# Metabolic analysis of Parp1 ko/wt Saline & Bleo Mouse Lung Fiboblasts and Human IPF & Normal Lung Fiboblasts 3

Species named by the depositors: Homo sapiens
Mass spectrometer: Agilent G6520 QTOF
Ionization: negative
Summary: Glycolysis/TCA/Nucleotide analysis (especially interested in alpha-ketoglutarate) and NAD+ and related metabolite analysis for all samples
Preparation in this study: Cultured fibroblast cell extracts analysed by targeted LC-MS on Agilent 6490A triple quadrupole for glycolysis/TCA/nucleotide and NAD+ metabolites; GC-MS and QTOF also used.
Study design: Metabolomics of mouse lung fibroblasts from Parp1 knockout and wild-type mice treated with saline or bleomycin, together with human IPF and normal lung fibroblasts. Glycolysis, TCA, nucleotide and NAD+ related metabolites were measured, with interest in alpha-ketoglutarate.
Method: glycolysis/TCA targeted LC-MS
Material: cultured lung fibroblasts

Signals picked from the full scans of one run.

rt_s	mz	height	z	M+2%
879	662.099	6.2e3	1	7
879	206.001	4.7e3	-	-
879	720.059	2.9e3	1	-
879	831.133	2.0e3	1	-
880	146.045	3.1e5	1	1
880	128.034	3.5e4	1	-
880	168.027	1.8e4	1	-
880	331.053	4.5e3	-	-
880	359.043	4.4e3	1	-
880	353.035	3.4e3	-	-
880	375.017	1.8e3	-	-
881	102.055	3.3e3	-	-
882	805.984	1.3e5	1	2
882	881.023	3.2e3	1	-
896	959.993	2.1e3	-	-
900	232.924	2.4e3	-	-
906	903.460	4.5e3	2	-
910	168.042	1.3e4	1	-
911	242.079	5.6e3	-	-
912	218.035	3.7e3	-	-
932	247.040	6.4e3	-	-
936	959.998	3.1e3	-	-
937	249.035	3.1e3	-	-
943	197.970	3.8e3	-	-
944	281.031	2.1e3	-	-
944	303.012	2.0e3	-	-
945	140.011	3.4e4	-	-
945	288.119	1.8e4	1	-
945	78.959	5.0e3	-	-
945	217.987	2.5e3	-	-
945	343.089	2.1e3	-	-
947	274.102	3.7e3	1	-
951	304.113	2.1e4	1	-
951	260.087	2.4e3	-	-
953	326.094	2.4e3	1	-
965	286.910	2.4e3	-	-
969	232.924	4.0e3	1	-
970	210.931	2.2e3	-	-
972	208.934	4.3e3	-	-
982	272.088	1.1e4	1	-
982	386.016	2.4e3	1	-
983	306.076	2.7e5	1	6
983	651.114	2.7e3	1	-
983	143.046	2.5e3	-	-
984	344.031	8.9e3	1	17
984	635.140	5.7e3	1	18
984	288.065	1.9e3	-	-
985	328.058	1.8e4	1	9
987	401.989	1.8e3	-	-
1006	217.082	3.7e3	-	-
1007	526.163	1.5e4	1	12
1007	399.044	2.7e3	-	-
1008	328.114	6.0e4	1	3
1008	203.066	1.9e3	-	-
1011	305.097	3.5e3	-	-
1011	189.052	2.8e3	-	-
1012	303.085	2.5e3	-	-
1013	232.922	2.5e3	-	-
1014	261.069	2.7e3	-	-
1015	188.056	3.8e3	-	-
1015	218.067	2.7e3	-	-
1016	307.111	3.0e4	1	13
1016	229.134	5.7e3	-	-
1016	154.946	2.5e3	-	-
1017	210.027	3.8e3	-	-
1018	289.101	6.0e3	-	-
1018	174.041	4.7e3	-	-
1019	211.002	3.4e3	-	-
1019	290.043	2.1e3	-	-
1021	147.030	3.0e3	-	-
1021	187.097	2.9e3	-	-
1023	613.138	3.4e3	1	-
1026	117.018	3.1e3	-	-
1027	325.043	2.0e3	-	-
1027	236.989	1.9e3	-	-
1028	133.014	7.9e4	1	2
1028	115.003	1.7e4	1	-
1028	71.014	3.6e3	-	-
1028	275.020	2.4e3	-	-
1032	229.011	3.4e4	1	3
1032	112.040	2.2e3	-	-
1033	171.005	8.5e3	-	-
1033	286.969	2.2e3	-	-
1035	495.058	2.2e3	-	-
1036	289.032	6.5e3	-	-
1036	236.986	3.4e3	-	-
1036	154.957	2.8e3	-	-
1037	265.042	2.3e4	-	-
1037	138.978	4.0e3	-	-
1038	96.969	8.2e3	-	-
1038	459.029	2.4e3	1	20
1038	306.989	2.3e3	-	-
1038	525.070	2.0e3	-	-
1039	353.047	4.7e4	1	9
1039	489.039	2.5e3	-	-
1039	264.039	1.9e3	-	-
1040	259.021	3.6e4	1	-
1040	519.050	1.9e3	-	-
1041	326.978	4.8e3	-	-
1042	363.009	3.3e3	-	-
